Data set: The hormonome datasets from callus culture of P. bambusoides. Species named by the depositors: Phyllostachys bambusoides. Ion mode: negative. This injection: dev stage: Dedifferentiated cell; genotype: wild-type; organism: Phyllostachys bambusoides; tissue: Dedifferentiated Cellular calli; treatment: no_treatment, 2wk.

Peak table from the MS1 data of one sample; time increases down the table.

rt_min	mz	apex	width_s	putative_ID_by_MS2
6.07	289.121	3.0e3	2
6.12	291.091	2.2e5	8
6.18	289.166	5.4e6	4
6.18	291.182	3.4e5	4
6.18	291.172	9.2e4	3
6.26	290.988	1.4e3	9
6.29	291.099	1.8e4	10
6.31	289.025	1.6e3	4
6.33	291.164	3.9e3	4
6.35	289.076	2.2e4	6
6.36	289.113	6.6e3	6
6.36	289.060	5.6e3	6
6.37	291.182	1.4e5	5
6.41	291.160	2.2e3	5
6.41	291.196	1.7e3	4
6.42	289.120	2.7e4	5
6.44	289.051	7.5e3	5
6.46	291.091	6.7e5	5
6.49	289.130	2.3e5	6
6.50	291.161	1.8e3	9
6.50	291.008	1.4e3	2
6.53	291.063	6.7e3	12
6.56	289.104	2.6e3	4
6.59	291.182	1.5e5	4
6.60	291.109	4.6e4	6
6.62	291.172	2.2e4	10
6.63	289.166	1.2e6	12
6.65	290.988	2.1e3	3
6.66	289.061	7.0e3	8
6.69	291.196	1.9e3	5
6.69	289.130	2.3e5	6
6.71	291.127	1.3e3	4
6.73	289.024	2.7e3	4
6.76	291.182	1.1e5	6
6.76	289.152	2.7e3	3
6.82	291.125	1.4e3	2
6.86	289.120	1.6e4	6
6.87	289.113	2.7e3	15
6.88	291.096	8.9e5	4
6.91	289.084	1.1e4	6
6.92	289.183	9.9e3	6
6.92	289.179	7.4e3	6
6.93	291.054	4.8e3	5
6.95	289.105	2.6e3	5
6.95	289.038	1.0e3	2
6.96	291.145	1.7e5	6
6.98	290.988	1.7e3	8
7.00	289.012	6.2e3	8
7.00	289.049	3.2e3	11
7.02	291.182	1.1e5	5
7.04	289.166	2.0e6	6
7.05	291.172	3.3e4	6
7.07	291.136	1.5e5	24
7.10	289.092	4.9e5	5
7.11	291.109	3.7e4	7
7.15	291.196	1.2e3	5
7.17	289.152	4.7e3	3
7.18	291.091	8.1e4	8
7.20	289.108	5.7e3	3
7.22	291.145	3.0e5	5
7.26	289.166	3.4e6	5
7.26	291.171	5.5e4	4
7.26	291.099	3.0e4	6
7.32	291.153	1.3e3	3
7.33	289.069	4.8e3	3
7.35	289.084	1.5e4	6
7.37	291.161	1.4e3	2
7.38	290.988	1.5e3	8
7.38	289.121	1.5e4	4
7.40	289.062	1.4e4	29
7.42	291.160	2.4e3	7
7.46	291.145	9.1e4	7
7.46	289.130	4.5e5	7
7.49	291.091	8.1e4	4
7.49	289.049	2.7e3	4
7.52	137.052	5.8e3	4
7.52	136.992	3.3e3	2
7.55	141.056	2.0e4	11
7.56	137.036	3.3e3	6
7.56	141.092	1.3e4	6
7.56	141.050	4.3e3	4
7.60	136.992	3.5e3	4
7.61	141.017	4.1e4	7
7.62	140.986	4.1e4	5
7.66	137.020	3.6e4	6
7.68	140.986	3.9e4	3
7.70	141.017	4.5e4	54
7.71	140.986	4.6e4	2
7.72	137.044	2.0e3	8
7.74	141.019	1.8e4	64
7.74	137.097	1.7e3	7
7.75	140.986	4.4e4	3
7.78	137.036	3.5e3	7
7.79	141.031	4.0e3	18
7.83	136.992	3.4e3	17
7.83	137.028	2.6e3	2
7.84	141.050	2.1e4	6
7.86	140.986	4.2e4	4
7.88	141.050	3.2e4	3
7.90	137.061	3.2e3	12
7.93	137.044	1.0e3	2
7.93	137.036	2.7e3	3
7.94	137.097	8.4e2	4
7.95	136.974	1.6e3	4
7.97	141.031	4.4e3	3
7.98	136.992	3.3e3	14
7.99	141.043	5.6e3	2
7.99	141.041	2.1e3	4
8.00	141.006	1.0e3	3
8.02	137.061	4.4e3	7
8.02	137.036	3.0e3	5
8.03	141.050	1.1e6	7
8.07	141.045	4.0e3	2
8.11	137.025	2.0e5	35	C7H5O3-
8.12	141.044	1.3e3	3
8.14	140.986	4.1e4	13
8.17	141.092	1.5e4	17
8.20	140.986	4.7e4	3
8.24	137.044	1.4e3	6
8.26	136.992	3.0e3	9
8.28	140.986	3.7e4	5
8.28	137.097	2.5e3	6
8.31	136.999	1.4e3	18
8.33	136.991	2.9e3	3
8.37	141.056	1.3e4	21
8.38	141.050	1.5e4	15
8.41	141.002	2.5e3	7
8.43	136.991	2.7e3	5
8.44	140.986	4.4e4	6
8.48	137.049	1.6e3	8
8.48	137.052	1.3e3	3
8.49	137.044	7.8e2	3
8.57	141.056	8.2e3	2
8.57	136.991	2.9e3	8
8.58	137.097	6.0e2	7
8.60	137.036	3.9e3	19
8.61	136.992	3.0e3	6
8.61	137.044	8.0e2	5
8.61	141.056	8.0e3	7
8.62	141.092	2.1e4	6
8.64	140.986	4.3e4	5
8.68	137.004	1.6e3	8
8.68	141.031	4.0e3	5
8.68	140.994	6.4e2	4
8.72	347.162	2.0e5	3
8.73	347.118	7.3e4	6
8.75	347.056	2.0e3	2
8.78	349.105	1.5e4	17
8.81	347.172	1.5e6	4
8.82	349.187	1.3e5	5
8.83	349.177	8.1e4	5
8.83	349.115	3.4e4	5
8.86	347.162	6.2e4	5
8.88	349.151	5.1e5	5
8.88	347.089	2.8e5	4
9.00	347.056	2.9e3	9
9.03	347.126	5.0e4	8
9.03	347.190	2.5e4	4
9.05	349.163	2.5e6	5
9.07	349.223	8.0e3	12
9.08	347.099	5.1e3	9
9.10	347.081	1.8e4	6
9.13	349.041	2.6e3	3
9.15	347.172	2.7e5	6
9.20	347.055	1.9e3	3
9.22	349.094	3.0e5	5
9.22	349.187	1.6e5	10
9.23	347.227	2.5e3	2
9.24	346.995	9.0e4	48
9.28	347.099	2.7e3	4
9.29	346.962	4.0e3	6
9.29	347.055	1.6e3	4
9.33	349.224	6.4e3	6
9.34	347.198	3.7e3	5
9.34	347.145	3.7e3	5
9.38	347.126	3.9e4	8
9.41	349.141	3.7e4	5
9.41	349.105	1.5e4	17
9.41	347.135	5.8e5	5
9.47	347.198	3.0e3	4
9.48	347.117	1.5e4	5
9.49	347.078	3.1e4	3
9.53	173.995	7.7e2	2
9.54	179.014	3.0e4	65
9.59	179.083	3.5e3	6
9.59	179.108	2.0e3	15
9.62	174.049	1.2e3	10
9.63	179.088	9.3e4	5
9.72	179.119	1.2e4	5
9.72	174.020	1.7e3	15
9.75	174.056	4.2e3	20
9.77	174.049	1.3e3	5
9.78	179.046	2.7e3	18
9.79	179.083	1.1e3	9
9.84	174.085	1.5e5	5
9.89	174.122	1.1e4	5
9.90	179.056	5.2e3	119
9.92	174.020	1.6e3	11
9.92	178.958	7.2e2	3
9.94	174.097	2.0e3	6
